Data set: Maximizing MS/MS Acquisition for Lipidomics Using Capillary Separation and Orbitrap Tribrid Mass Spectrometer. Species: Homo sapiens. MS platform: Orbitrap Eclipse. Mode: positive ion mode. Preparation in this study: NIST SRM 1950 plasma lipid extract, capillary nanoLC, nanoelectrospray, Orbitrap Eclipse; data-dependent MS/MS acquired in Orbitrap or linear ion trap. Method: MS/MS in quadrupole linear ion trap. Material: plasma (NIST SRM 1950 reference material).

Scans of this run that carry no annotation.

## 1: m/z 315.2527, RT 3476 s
54.8970 64
56.9961 38
71.0730 40
81.0860 40
90.9960 63
93.1090 29
97.1290 30
121.1030 61
139.0271 96
148.9111 61
185.1210 31
203.2070 100
225.1050 31
226.1100 74

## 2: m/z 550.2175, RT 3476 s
221.0560 50
222.1470 36
225.0660 59
225.9741 46
227.0380 47
227.9880 39
239.0571 83
239.9901 86
241.0500 100
296.1691 51
297.0080 34
298.0300 49
301.0850 44
372.1680 40

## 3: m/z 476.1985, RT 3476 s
150.9570 48
167.0990 40
222.9771 36
225.0671 42
226.9031 42
227.9890 34
238.9700 35
240.0620 46
296.1230 35
297.1100 40
300.2001 35
301.1020 49
357.0460 38
372.1990 100

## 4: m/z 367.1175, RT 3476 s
56.9640 6
58.9040 6
68.9560 3
73.0110 2
84.9851 17
105.0530 2
226.0060 67
242.9440 2
244.0750 100
261.9631 6
338.9531 2
349.2170 3

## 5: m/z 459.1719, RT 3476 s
91.0510 28
149.0920 57
150.0230 40
167.0250 69
168.0871 29
221.0650 39
222.0491 37
225.0240 78
226.0400 81
239.1170 53
239.9950 77
296.1090 40
299.0210 56
300.0750 100

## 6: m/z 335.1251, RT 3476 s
68.9020 45
85.0171 33
100.0991 66
148.8361 100
150.0170 37
151.0620 39
182.8131 45
215.9090 43
221.9080 38
266.2290 32
291.3020 34
307.9910 68
318.8650 34
330.1390 39

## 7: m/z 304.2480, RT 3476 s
54.9940 11
69.0140 59
72.9911 6
99.0730 16
111.0820 100
113.1100 24
117.0600 5
142.0350 5
199.1550 5
215.1381 10
230.2450 5
276.0601 8
287.0250 5
304.2480 10

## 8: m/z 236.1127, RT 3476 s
44.9030 15
56.0030 14
56.9781 100
58.0670 26
59.0240 22
95.0670 44
103.9850 29
104.9420 14
133.1220 16
140.9261 46
179.0550 29
180.0621 80
194.1000 11
219.0141 83

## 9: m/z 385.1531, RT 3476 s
57.0011 13
71.0581 13
73.0200 11
91.0130 16
101.1000 21
111.0671 72
128.9880 100
146.9840 67
221.9371 9
226.9750 18
228.0650 15
284.7990 9
355.1200 23
371.3101 11

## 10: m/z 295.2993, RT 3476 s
56.9691 3
73.0411 20
91.0100 23
225.0341 100
227.0010 16
229.0360 2

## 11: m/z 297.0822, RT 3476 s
56.9310 32
72.9310 62
73.9791 39
91.0200 42
136.9100 16
139.1240 20
226.0480 65
226.9371 71
228.0391 100
229.8311 26
237.9651 18
280.1580 19
282.1040 17
283.9350 27

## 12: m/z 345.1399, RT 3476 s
88.0401 10
88.8901 10
91.0520 15
108.9120 11
148.8370 10
163.0941 12
173.0780 14
203.9090 12
211.1991 10
216.9440 14
222.0350 100
232.9640 11
247.1771 13
277.1631 11

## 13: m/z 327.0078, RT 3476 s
89.9710 5
91.1191 10
94.9521 4
99.0300 31
171.0481 7
175.9680 4
211.8420 4
221.0300 81
225.0480 41
227.0240 15
230.1180 5
238.1711 11
238.9890 100
310.2710 4

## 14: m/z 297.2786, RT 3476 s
54.9250 16
57.0350 27
68.9800 12
70.9870 11
72.9731 22
81.0070 13
90.9340 29
97.0050 10
225.0910 32
226.0420 23
227.0430 100
228.9081 15
280.9781 13
283.0780 19

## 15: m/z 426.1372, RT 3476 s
56.9251 9
71.0571 14
97.0890 3
121.0691 12
139.1221 29
149.0820 3
167.0791 2
185.0820 24
203.0741 100

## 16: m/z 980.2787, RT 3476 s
91.0471 28
108.0560 74
200.9111 26
239.0850 90
285.0050 24
298.9120 43
358.9610 100
406.0810 25
429.1551 27
516.9890 37
717.8890 25
834.4440 26
925.8461 25
962.3780 34

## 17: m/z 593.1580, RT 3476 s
221.0510 37
227.0810 25
239.1440 32
284.9241 100
329.2000 18
355.0710 81
415.4640 39
425.8720 19
428.0720 22
446.2971 30
467.3200 22
529.2841 23
547.3330 35
549.0800 21

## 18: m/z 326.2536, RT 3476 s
57.0220 39
58.9191 100
71.0450 18
85.0440 18
88.0110 12
89.0620 23
94.9930 11
117.0601 23
121.0790 52
165.0440 17
183.0860 27
213.9590 10
241.9590 16
308.0061 10

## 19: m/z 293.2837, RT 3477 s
56.9990 10
58.9881 14
70.9580 5
81.0160 5
101.0940 100
111.0060 5
121.0880 7
137.1380 6
143.1661 6
149.0220 14
151.0790 6
181.0250 4
219.1731 4
275.1291 6

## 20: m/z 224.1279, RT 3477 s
59.0041 11
72.9781 21
73.9510 12
75.0661 16
93.0970 18
129.9050 12
140.0311 18
147.9810 12
148.9190 30
149.9460 100
155.8661 12
177.9630 15
196.1180 14
209.9410 12

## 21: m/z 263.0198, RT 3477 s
56.9610 41
68.9941 58
95.0860 55
109.0641 68
112.9831 57
123.0131 41
137.0570 42
147.0761 41
161.0730 59
161.9250 44
162.8291 79
216.9890 100
219.0860 60
245.0880 91

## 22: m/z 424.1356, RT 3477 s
54.9260 4
71.9750 3
96.9710 3
99.0030 100
100.9930 4
114.0100 3
120.0090 3
129.0610 3
299.7231 6
301.3130 3
318.0480 3
351.9550 16
353.8740 3
371.0140 5

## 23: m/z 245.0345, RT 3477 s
54.9610 12
83.0951 22
84.0170 9
85.9991 11
98.9920 17
144.9780 57
161.0020 61
162.9320 100
170.9760 8
175.1871 8
178.9740 11
204.0370 11
217.0290 41
222.0141 30

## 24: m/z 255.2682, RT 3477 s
55.0170 19
57.0121 100
69.0780 34
70.9981 24
83.1070 55
98.9111 22
114.0470 42
142.0450 33
149.1200 25
199.1680 26
211.0691 23
213.1541 27
219.2260 21
236.8980 22

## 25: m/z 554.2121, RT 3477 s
221.0011 24
223.1000 82
224.9690 30
227.1460 25
239.0911 37
240.2520 26
240.9910 100
297.1090 33
298.9971 30
300.9940 23
355.0641 51
356.8500 24
371.2440 26
554.2060 40

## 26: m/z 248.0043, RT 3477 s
56.9190 88
69.0150 50
70.0151 57
99.0040 48
107.1360 68
114.1070 55
120.8891 53
125.1230 50
145.0031 52
149.0201 76
163.9390 97
219.9221 100
225.1110 83
230.0471 66

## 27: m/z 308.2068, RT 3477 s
56.9120 30
58.9280 21
72.9331 11
84.9951 12
91.1051 10
97.0660 13
100.9580 100
114.9951 16
121.0390 13
129.0180 18
149.8351 8
248.9940 14
290.0850 10
290.9550 24

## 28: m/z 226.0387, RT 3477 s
54.9670 100
57.0201 5
69.0300 3
73.0311 18
83.0340 42
84.9761 5
95.1050 4
97.0420 3
100.1200 2
107.0480 2
109.0921 2
120.9800 6
209.0200 3
210.1540 2

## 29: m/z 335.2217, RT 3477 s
57.0161 14
83.0560 19
85.0750 25
95.0380 10
119.0350 13
121.0411 44
123.0691 15
148.9400 100
195.1961 14
205.2140 20
241.1800 33
243.1761 10
261.1250 12
316.8020 11

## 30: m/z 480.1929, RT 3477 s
149.9320 26
223.1260 93
224.0490 26
225.0600 40
227.1230 42
241.0331 68
296.9960 46
299.0021 42
300.2061 32
301.1021 55
357.0121 52
372.9970 100
373.7521 31
462.3551 25

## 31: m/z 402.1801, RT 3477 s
73.1010 40
148.9431 88
224.0591 41
225.0611 100
226.0861 58
227.0161 69
228.0110 62
239.8810 37
241.2180 42
242.1460 28
296.9961 35
298.1951 48
302.1590 40
377.1731 32

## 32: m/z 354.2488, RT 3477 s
58.9641 100
86.9740 83
98.9280 38
99.9590 14
101.0391 22
103.0210 40
111.1210 17
170.8751 17
175.0910 15
220.0530 14
225.8500 22
239.8311 13
272.8800 13
293.0470 19

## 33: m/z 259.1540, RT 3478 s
54.9970 66
56.9760 43
69.0281 42
101.0230 80
111.0560 55
128.9671 100
135.1540 47
146.9980 40
149.1271 46
158.9850 62
175.0910 41
203.1270 66
217.0850 44
241.1261 48

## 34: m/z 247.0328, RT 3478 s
56.9350 35
81.0821 36
95.0770 47
100.0010 25
115.0370 42
116.0420 32
121.1381 26
130.9540 30
149.0560 37
177.1580 31
187.2201 35
201.1601 38
224.0231 97
229.1991 100

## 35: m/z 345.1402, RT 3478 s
55.0300 27
56.9400 29
120.9600 39
135.0990 27
191.0011 36
211.1320 29
215.0680 41
223.9610 100
235.1990 52
278.8221 28
286.7610 33
287.1811 42
289.2361 39
319.3080 30

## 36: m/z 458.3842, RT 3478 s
87.9351 30
127.0870 100
162.9890 22
177.1721 28
181.0560 91
185.0831 61
189.1230 24
198.9790 23
202.8591 37
208.9440 26
211.2061 34
300.2600 23
430.9990 29
440.3260 54

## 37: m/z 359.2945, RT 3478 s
54.9600 8
73.0160 14
80.9390 4
83.0501 3
91.0671 12
99.0601 100
100.0311 52
177.0780 8
269.3010 3
270.1251 10
285.1081 3
287.1090 4
324.9390 3
341.1640 7

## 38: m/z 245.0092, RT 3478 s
54.9060 14
83.0920 19
98.9731 18
121.0920 10
140.0570 18
144.9581 68
160.9180 56
163.0260 100
170.9890 12
179.0190 11
204.0760 15
217.0460 51
219.0930 14
221.9400 26

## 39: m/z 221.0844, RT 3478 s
69.0181 2
72.9390 19
75.0321 7
89.0860 2
91.0340 18
93.0130 10
95.0660 2
109.0671 3
121.0180 5
135.0630 3
148.9700 100
177.0580 9
204.9990 3
209.0440 8

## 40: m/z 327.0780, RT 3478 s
56.9410 7
72.9580 9
90.0971 5
90.9980 11
95.0400 4
98.9180 14
221.0810 86
225.0500 37
227.0130 9
232.9000 5
233.9871 8
239.0540 100
251.1941 4
251.9610 5

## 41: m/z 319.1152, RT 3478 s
57.0701 19
70.9140 8
88.9781 12
94.9271 13
99.0170 100
120.9710 71
136.9211 10
147.0570 8
224.9820 27
236.7810 8
301.1270 20
302.1750 10
308.6900 21
319.1151 59

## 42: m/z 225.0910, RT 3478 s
54.9591 100
56.9250 5
69.0540 5
70.9481 2
72.9680 21
84.9440 5
94.9490 4
107.0820 4
109.0790 3
120.0370 3
121.0660 3
123.1121 4
166.9951 3
209.1180 7

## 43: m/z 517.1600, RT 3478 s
73.0401 19
148.9600 11
167.0361 15
221.0780 69
225.0921 96
227.1461 9
229.0280 8
239.0391 100
284.8481 15
314.9870 8
355.0410 26
455.1560 10
495.1290 8
499.3040 9

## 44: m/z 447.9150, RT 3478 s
73.0220 19
75.0180 22
91.1270 27
98.9670 74
149.0510 31
150.9600 11
208.9780 56
210.8600 28
319.0561 29
320.7100 36
343.8280 21
359.7321 14
360.7650 17
361.9710 100

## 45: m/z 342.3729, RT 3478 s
56.9200 82
71.0390 57
73.0110 49
73.9470 31
85.0000 61
88.0480 28
91.0600 40
96.9100 24
98.9870 100
99.9351 24
111.1461 15
134.9820 30
206.9760 15
265.0191 16

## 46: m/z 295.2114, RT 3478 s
56.9810 2
72.9681 24
91.1020 23
225.0500 100
226.9641 14

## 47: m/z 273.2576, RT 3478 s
56.9650 49
66.9851 24
68.9760 42
81.0730 34
109.1061 29
119.1090 26
123.0350 29
135.0760 23
145.0080 24
186.8251 30
189.0690 54
214.9700 41
231.0990 61
255.0940 100

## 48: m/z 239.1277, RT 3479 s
55.0250 59
56.9401 91
69.0350 100
71.0120 42
81.0670 62
82.9580 64
91.0060 57
95.1290 56
97.1200 39
110.9861 39
121.0600 50
185.0750 40
212.9070 41
222.9360 51

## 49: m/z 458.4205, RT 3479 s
66.9300 34
88.1190 89
127.1011 100
129.1670 26
170.1390 27
181.1450 80
208.8730 27
211.9600 29
232.8000 37
236.8660 33
327.1550 29
378.0510 28
394.1420 35
408.4570 30

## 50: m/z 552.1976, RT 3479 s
149.0051 26
167.0150 28
221.0430 87
223.0961 52
224.9930 60
227.0390 49
239.1500 100
240.0891 47
241.0130 76
295.1490 27
297.1071 43
299.0170 34
301.0261 42
371.1180 63

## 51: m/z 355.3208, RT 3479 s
57.0130 4
66.9710 4
73.0910 67
75.0220 2
84.9300 3
90.9520 69
268.9090 20
285.0490 100
302.8750 3
339.0510 3

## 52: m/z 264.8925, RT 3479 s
58.9510 68
68.9731 54
82.9660 51
94.9760 64
135.0250 38
149.1660 100
162.9911 54
164.9970 39
177.0180 74
181.1640 47
204.8920 84
219.1260 52
222.8980 82
247.0961 72

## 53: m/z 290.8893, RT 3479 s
56.9390 98
59.0180 34
83.0960 20
101.0821 39
109.1261 29
120.9700 19
168.8060 20
175.9761 25
179.1850 28
189.1610 19
197.0460 50
218.9880 100
219.9800 23
273.0380 41

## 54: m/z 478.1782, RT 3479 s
148.9241 60
167.0981 72
221.1800 49
223.1330 70
225.0570 78
226.9771 91
239.0220 91
240.1100 40
241.0670 94
295.0821 49
297.1200 100
300.0130 39
301.0131 89
371.0150 62

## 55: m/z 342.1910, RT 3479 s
57.0361 16
73.0091 80
74.0211 13
74.9591 18
91.0681 90
92.9681 16
101.0500 19
105.0130 59
162.9751 100
202.1310 31
220.0120 35
233.0451 11
325.2130 12
326.9760 28

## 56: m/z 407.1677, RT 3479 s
56.9730 53
70.9580 54
101.8970 61
197.1701 49
228.2470 66
235.0450 72
238.0550 79
278.9731 73
292.8460 66
299.0090 59
301.1380 100
319.1840 50
353.0751 53
365.7081 58

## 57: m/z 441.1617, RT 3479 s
99.1111 100
213.0251 2
352.1230 36

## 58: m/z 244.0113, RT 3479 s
54.9700 17
68.9771 43
72.9750 15
113.9791 19
115.0610 100
131.9510 22
133.9980 26
145.9621 14
159.8601 17
160.8511 13
161.8961 79
163.9441 15
217.7880 20
218.0890 17

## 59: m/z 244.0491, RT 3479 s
54.9470 65
73.0420 27
83.0920 100
112.0100 27
130.0440 12
131.9041 12
157.9751 9
160.0300 72
161.8600 6
187.9710 9
214.0780 8
216.0440 28
225.9920 11
233.8470 9

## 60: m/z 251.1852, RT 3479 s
56.9740 75
58.9431 100
60.0191 31
101.0750 32
120.9680 25
148.9740 16
149.9480 19
163.0881 21
195.7870 20
196.1200 27
224.2440 17
228.8740 17
234.0670 18
235.0101 31
